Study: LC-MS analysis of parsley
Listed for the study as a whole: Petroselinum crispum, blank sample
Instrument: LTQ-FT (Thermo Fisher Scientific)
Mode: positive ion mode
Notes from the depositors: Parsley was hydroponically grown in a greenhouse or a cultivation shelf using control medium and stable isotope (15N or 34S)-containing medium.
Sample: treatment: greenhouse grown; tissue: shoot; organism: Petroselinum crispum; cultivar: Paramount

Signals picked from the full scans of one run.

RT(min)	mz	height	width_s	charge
10.80	668.6733	5.8e4	12	-
10.80	442.7959	5.8e4	14	-
10.80	862.6019	5.2e4	14	-
10.80	837.5960	5.1e4	10	1
10.80	752.6351	4.5e4	12	-
10.80	1046.4997	4.3e4	14	1
10.80	787.6272	4.3e4	12	1
10.80	584.7120	4.2e4	10	-
10.80	660.6866	4.1e4	12	-
10.80	661.6856	4.0e4	14	-
10.80	946.5649	3.7e4	12	1
10.80	798.6117	3.5e4	12	-
10.80	618.7059	3.5e4	10	-
10.80	703.6662	3.4e4	14	1
10.80	546.7277	3.4e4	14	-
10.80	581.6041	3.3e4	12	-
10.80	871.5893	3.1e4	10	1
10.80	864.6009	3.0e4	14	-
10.80	662.6843	3.0e4	8	-
10.80	966.5346	2.9e4	10	-
10.80	921.5560	2.9e4	14	1
10.80	619.7047	2.8e4	14	-
10.80	702.6672	2.8e4	12	-
10.83	610.7187	7.3e4	16	1
10.83	585.7109	4.2e4	12	1
10.83	630.6890	4.2e4	12	-
10.83	714.6494	3.7e4	12	-
10.83	882.5729	3.5e4	16	-
10.83	836.5959	2.9e4	12	-
10.83	745.6471	2.8e4	12	-
10.86	798.5937	3.1e4	11	-
10.86	526.2202	2.9e4	12	-
10.90	886.5307	6.1e4	18	-
10.90	970.4929	4.4e4	18	-
10.90	714.6308	3.1e4	7	-
10.90	756.6119	3.0e4	7	-
10.92	718.6081	8.7e4	18	-
10.92	802.5694	7.4e4	18	-
10.92	581.5832	4.2e4	15	-
10.92	526.1945	3.7e4	15	-
10.92	675.6286	3.4e4	9	-
10.92	650.0023	3.4e4	17	-
10.92	801.5711	2.9e4	14	-
10.92	613.8911	2.8e4	21	-
10.95	890.4898	3.8e4	10	1
10.95	581.5918	3.2e4	9	-
10.95	448.7524	2.9e4	14	-
10.95	650.0135	2.9e4	21	-
10.98	554.6441	1.3e5	9	1
10.98	638.6055	1.0e5	9	-
10.98	466.7246	9.0e4	14	-
10.98	722.5667	8.6e4	10	1
10.98	470.6826	8.6e4	9	-
10.98	382.7632	7.6e4	12	-
10.98	806.5283	6.7e4	10	1
10.98	640.6033	5.4e4	10	-
10.98	212.8424	5.4e4	8	-
10.98	298.8017	4.8e4	12	-
10.98	432.7269	4.7e4	9	-
10.98	532.7137	3.3e4	14	-
10.98	636.6262	3.2e4	10	-
10.98	212.8418	3.1e4	14	-
10.98	677.6081	3.1e4	7	-
10.98	594.6458	2.8e4	9	1
11.01	616.6751	3.9e4	16	-
11.01	976.4493	3.2e4	10	-
11.01	591.6675	3.0e4	14	-
11.01	974.4508	2.8e4	10	-
11.01	637.6253	2.7e4	9	-
11.04	716.6101	1.2e5	18	1
11.04	800.5720	9.9e4	18	-
11.06	884.5328	7.2e4	18	1
11.06	630.6698	4.7e4	9	-
11.06	1054.4548	4.3e4	7	-
11.06	672.6507	4.1e4	11	-
11.06	629.6709	3.4e4	11	-
11.06	1052.4563	2.8e4	18	-
11.13	581.6257	4.0e4	9	-
11.13	526.2361	3.5e4	11	-
11.13	528.7554	2.9e4	27	-
11.13	745.6473	2.8e4	19	-
11.16	778.6419	5.8e4	27	-
11.16	780.6398	3.6e4	28	-
11.19	610.7189	7.2e4	28	-
11.19	526.7575	6.8e4	28	-
11.19	581.6021	4.7e4	10	-
11.19	862.6031	4.4e4	27	-
11.19	650.0227	4.0e4	23	-
11.19	504.8716	3.5e4	10	-
11.19	864.6014	3.4e4	27	-
11.19	613.9109	3.3e4	18	-
11.19	702.6675	3.3e4	15	-
11.19	1381.2454	3.2e4	20	-
11.19	690.6484	3.1e4	8	-
11.19	420.9102	3.0e4	11	-
11.19	542.8275	3.0e4	11	-
11.19	710.7499	2.9e4	11	-
11.19	660.6870	2.7e4	17	-
11.22	627.6915	9.9e4	13	-
11.22	753.6343	9.2e4	13	1
11.22	711.6531	9.2e4	28	-
11.22	694.6806	8.7e4	17	-
11.22	963.5385	4.4e4	13	-
11.22	787.6277	4.0e4	13	1
11.22	619.7046	4.0e4	15	-
11.22	703.6659	3.8e4	15	1
11.22	612.7170	3.6e4	28	-
11.22	661.6860	3.4e4	17	-
11.22	1132.4605	3.2e4	28	-
11.22	744.6480	3.0e4	11	-
11.22	871.5891	3.0e4	13	1
11.22	829.6084	2.9e4	13	-
11.22	946.5647	2.7e4	28	-
11.25	669.6727	9.7e4	28	-
11.25	442.7959	6.8e4	28	-
11.25	358.8347	5.3e4	18	-
11.25	274.8733	4.9e4	30	-
11.25	836.5971	4.2e4	13	-
11.25	696.6782	4.0e4	17	-
11.25	736.6927	3.4e4	26	-
11.25	543.7351	3.2e4	17	-
11.25	881.5766	2.8e4	26	-
11.28	208.8838	5.2e4	32	-
11.28	631.6736	4.8e4	13	-
11.28	799.5955	3.3e4	13	-
11.32	714.6363	5.8e4	11	1
11.32	258.8572	5.5e4	8	-
11.32	671.6569	5.0e4	11	-
11.32	634.6569	4.7e4	11	-
11.32	1054.4646	4.5e4	11	-
11.32	840.5780	3.6e4	14	-
11.32	690.6596	3.6e4	9	-
11.32	797.5990	3.5e4	13	-
11.32	843.5608	3.0e4	7	-
11.32	883.5583	2.9e4	13	-
11.32	587.6950	2.9e4	9	-
11.32	296.8131	2.8e4	9	-
11.32	850.0249	2.8e4	28	-
11.35	716.6202	1.4e5	11	1
11.35	380.7745	1.4e5	11	-
11.35	594.7030	1.3e5	11	-
11.35	632.6590	1.1e5	11	-
11.35	800.5820	9.8e4	11	1
11.35	678.6644	9.4e4	11	-
11.35	884.5430	7.9e4	11	1
11.35	629.6761	7.0e4	11	-
11.35	630.6754	6.8e4	11	-
11.35	596.7012	6.5e4	9	-
11.35	466.7341	6.2e4	11	-
11.35	970.5022	6.0e4	11	-
11.35	526.2258	5.6e4	15	-
11.35	680.6623	5.6e4	11	-
11.35	382.7725	5.5e4	11	-
11.35	968.5038	5.5e4	11	-
11.35	650.0396	5.4e4	11	-
11.35	548.6975	5.3e4	11	-
11.35	358.8347	4.8e4	13	-
11.35	844.5610	4.4e4	7	-
11.35	684.6303	4.0e4	7	-
11.35	344.8167	3.6e4	11	-
11.35	552.5363	3.5e4	18	-
11.35	841.5763	3.5e4	11	-
11.35	510.7414	3.5e4	7	-
11.35	1138.4259	3.5e4	9	-
11.35	674.6399	3.4e4	7	-
11.35	720.6165	2.9e4	9	-
11.35	839.5793	2.9e4	9	-
11.38	672.6558	7.4e4	11	1
11.38	756.6171	6.1e4	11	1
11.38	1052.4642	5.2e4	11	-
11.38	713.6373	4.5e4	9	-
11.38	755.6181	4.2e4	12	-
11.38	581.6321	4.0e4	9	-
11.38	588.6944	3.4e4	9	-
11.41	798.6116	5.7e4	26	-
11.41	752.6351	5.3e4	28	-
11.43	964.5368	9.7e4	26	-
11.43	668.6738	8.3e4	26	-
11.43	837.5957	7.5e4	25	1
11.43	1048.4980	7.0e4	26	-
11.43	1046.4997	6.6e4	26	-
11.43	546.7277	6.4e4	28	-
11.43	585.7109	6.4e4	11	1
11.43	584.7121	6.0e4	11	-
11.43	882.5732	4.9e4	28	-
11.43	921.5573	4.4e4	8	1
11.43	696.6786	2.9e4	11	-
11.45	962.5381	1.0e5	26	-
11.45	670.6716	7.2e4	11	1
11.45	168.9301	4.7e4	10	-
11.45	665.6571	3.5e4	6	-
11.45	966.5359	3.2e4	9	-
11.45	294.8433	2.7e4	25	-
11.48	700.6255	1.1e5	8	-
11.48	448.7411	1.0e5	8	-
11.48	581.5925	7.8e4	6	-
11.48	868.5479	7.5e4	8	-
11.48	870.5462	7.2e4	8	-
11.48	526.2040	7.2e4	9	-
11.48	208.8841	6.4e4	11	-
11.48	480.4446	5.5e4	8	-
11.48	613.8999	5.1e4	8	-
11.48	462.7662	5.1e4	30	-
11.48	736.6749	4.7e4	6	-
11.48	706.6391	4.7e4	8	1
11.48	748.6188	4.7e4	8	1
11.48	168.9294	4.4e4	37	-
11.48	552.5134	4.3e4	8	-
11.48	622.6770	4.0e4	6	1
11.48	952.5099	3.9e4	8	-
11.48	664.6581	3.8e4	6	-
11.48	790.6028	3.6e4	15	-
11.48	791.5985	3.5e4	6	-
11.48	378.8048	3.5e4	30	-
11.48	621.6786	3.5e4	10	-
11.48	580.6971	3.4e4	6	-
11.48	542.7191	3.4e4	25	-
11.48	579.6981	3.1e4	6	-
11.48	832.5813	2.9e4	6	-
11.48	429.2400	2.8e4	65	-
11.48	917.5405	2.8e4	6	-
11.48	843.6656	2.8e4	8	-
11.51	616.6640	1.4e5	8	-
11.51	618.6616	1.2e5	8	-
11.51	532.7024	1.0e5	8	-
11.51	702.6231	9.8e4	8	-
11.51	786.5846	9.4e4	8	-
11.51	364.7796	9.4e4	8	-
11.51	534.7004	8.7e4	8	-
11.51	784.5873	8.7e4	10	-
11.51	450.7389	6.4e4	8	-
11.51	280.8184	5.9e4	8	-
11.51	954.5078	4.9e4	8	-
11.51	872.5434	4.1e4	8	-
11.51	788.5825	3.7e4	8	-
11.51	536.6980	3.4e4	6	-
11.51	366.7770	3.1e4	8	-
11.51	620.6596	3.0e4	8	-
11.51	705.6450	2.9e4	17	-
11.51	916.5422	2.9e4	6	-
11.54	189.1598	1.0e5	10	-
11.54	189.1593	5.4e4	19	-
11.57	517.8072	7.1e4	7	-
11.57	349.8842	7.0e4	7	-
11.57	265.9229	4.9e4	6	-
11.63	379.9658	1.2e5	7	-
11.63	219.0265	2.8e4	9	-
11.65	355.0415	1.1e5	6	-
11.68	185.0314	1.3e5	5	-
11.68	581.6215	8.4e4	16	-
11.68	442.0382	3.1e4	11	-
11.71	369.0569	1.2e5	9	-
11.71	581.6013	1.1e5	19	-
11.71	527.1479	7.6e4	15	-
11.71	1122.3609	7.5e4	32	-
11.71	368.0978	4.5e4	9	-
11.71	1129.4139	4.3e4	31	-
11.71	565.1036	3.8e4	7	-
11.71	581.6289	3.1e4	17	-
11.74	526.2278	1.4e5	15	-
11.74	442.0326	7.8e4	11	-
11.74	512.2483	5.0e4	12	-
11.74	315.7361	3.7e4	19	-
11.74	1118.8647	3.3e4	17	-
11.77	649.9983	1.3e5	20	-
11.77	330.1421	1.2e5	16	-
11.77	526.1990	1.1e5	8	-
11.77	736.6606	1.0e5	21	-
11.77	480.4444	9.3e4	11	-
11.77	690.6200	9.1e4	23	-
11.77	480.4377	7.7e4	23	-
11.77	490.1953	6.7e4	20	-
11.77	442.0093	5.9e4	37	-
11.77	409.2687	5.3e4	21	-
11.77	356.4612	4.6e4	23	-
11.77	623.2383	4.5e4	10	-
11.77	517.3444	4.2e4	36	-
11.77	334.8584	3.9e4	21	-
11.77	243.1831	3.8e4	14	-
11.77	315.7238	3.6e4	23	-
11.80	480.4656	1.4e5	17	-
11.80	1381.2668	1.1e5	30	-
11.80	877.4199	1.1e5	8	-
11.80	731.3507	8.7e4	11	2
11.80	409.2866	8.2e4	19	-
11.80	1105.0254	8.1e4	47	-
11.80	502.3037	6.1e4	27	-
11.80	482.1020	5.9e4	31	-
11.80	828.7297	5.6e4	8	-
11.80	442.0211	5.6e4	28	-
11.80	751.7748	5.6e4	28	-
11.80	789.3206	5.5e4	28	-
11.80	841.1256	5.3e4	36	-
11.80	559.4490	5.1e4	34	-
11.80	804.3848	5.0e4	8	-
11.80	1004.5233	4.9e4	23	-
11.80	920.8682	4.8e4	25	-
11.80	829.3973	4.4e4	11	-
11.80	562.5129	4.4e4	36	-
11.80	480.8122	3.9e4	32	-
11.80	520.9681	3.8e4	33	-
11.80	750.9896	3.1e4	25	-
11.80	449.9426	2.9e4	32	-
11.84	962.2453	1.4e5	28	-
11.84	614.7420	1.3e5	31	-
11.84	517.7170	1.3e5	31	-
11.84	967.4244	1.2e5	31	-
11.84	516.9725	1.2e5	31	-
11.84	562.9533	1.2e5	51	-
11.84	959.6765	1.2e5	28	-
11.84	677.0245	1.1e5	31	-
11.84	612.6466	1.1e5	31	-
11.84	519.2126	1.1e5	31	1
11.84	690.6577	1.1e5	22	-
11.84	560.3209	1.0e5	31	-
11.84	747.0876	9.1e4	31	-
11.84	562.0730	9.0e4	28	-
11.84	673.2208	9.0e4	31	-
11.84	561.1957	8.9e4	32	-
11.84	1120.6111	8.9e4	31	-
11.84	442.0274	8.5e4	18	-
11.84	675.7519	8.2e4	28	-
11.84	1124.1153	8.0e4	31	-
11.84	847.0713	6.9e4	38	-
11.84	846.0745	6.8e4	28	-
11.84	563.8364	6.5e4	31	-
11.84	518.4637	6.4e4	34	-
11.84	520.7167	6.4e4	28	-
11.84	683.3060	6.3e4	12	2
11.84	356.4757	6.0e4	19	-
11.84	845.0799	5.9e4	40	-
11.84	479.8495	5.5e4	31	-
11.84	483.0737	5.5e4	31	-
11.84	483.7237	5.5e4	32	-
11.84	829.3757	4.9e4	11	-
11.84	450.5062	4.8e4	28	-
11.84	813.2972	4.5e4	12	-
11.84	518.0902	4.3e4	38	-
11.84	671.9625	4.2e4	32	-
11.84	520.3398	4.1e4	28	-
11.84	480.1702	4.1e4	31	-
11.84	560.7580	3.9e4	32	-
11.84	611.6044	3.6e4	36	-
11.84	844.0875	3.1e4	23	-
11.84	294.1425	3.1e4	14	-
11.84	745.5388	2.9e4	28	-
11.88	750.2059	1.1e5	54	-
11.88	480.4498	1.1e5	19	-
11.88	748.6435	9.4e4	31	-
11.88	480.4604	9.3e4	12	-
11.88	481.1340	9.0e4	31	-
11.88	658.3168	8.7e4	11	-
11.88	552.5116	8.0e4	23	-
11.88	518.8378	7.9e4	51	-
11.88	442.0161	7.8e4	35	-
11.88	756.3408	7.5e4	11	2
11.88	1348.9218	6.8e4	27	-
11.88	839.1617	6.7e4	31	-
11.88	613.6925	6.3e4	31	-
11.88	610.5655	6.2e4	31	-
11.88	674.4840	6.2e4	36	-
11.88	1354.0033	6.0e4	27	-
11.88	1343.8793	5.7e4	28	-
11.88	966.1252	5.7e4	25	-
11.88	481.7788	5.3e4	34	-
11.88	409.2731	4.9e4	14	-
11.88	840.1421	4.8e4	25	-
11.88	615.7950	4.5e4	56	-
11.88	564.7220	4.5e4	34	-
11.88	502.2844	4.4e4	23	-
11.88	519.5875	4.0e4	21	2
11.88	561.6341	3.9e4	38	-
11.88	516.2302	3.6e4	31	-
11.91	480.4331	1.0e5	23	-
11.91	442.0015	6.3e4	16	-
11.91	526.1651	4.2e4	8	-
11.95	581.5900	1.3e5	27	-
11.95	613.9072	1.1e5	38	-
11.95	850.0154	6.6e4	24	-
11.95	503.1714	5.6e4	16	-
11.95	789.3026	5.2e4	24	-
11.95	1004.5474	4.9e4	22	-
11.98	581.6201	7.9e4	13	-
11.98	650.0437	6.0e4	12	-
11.98	480.4908	4.8e4	32	-
11.98	356.4794	4.0e4	12	-
11.98	315.7296	3.0e4	28	-
12.01	650.0137	1.4e5	12	-
12.01	526.2100	1.4e5	44	-
12.01	736.6790	9.4e4	19	-
12.01	552.5188	8.7e4	28	-
12.01	409.2773	5.8e4	43	-
12.01	356.4670	4.4e4	41	-
12.01	334.8629	4.4e4	28	-
12.01	381.0508	4.3e4	24	-
12.01	502.2917	4.2e4	28	-
12.01	315.7274	2.8e4	31	-
12.04	295.1131	1.1e5	7	-
12.04	526.2016	1.1e5	25	-
12.04	613.8962	7.5e4	13	-
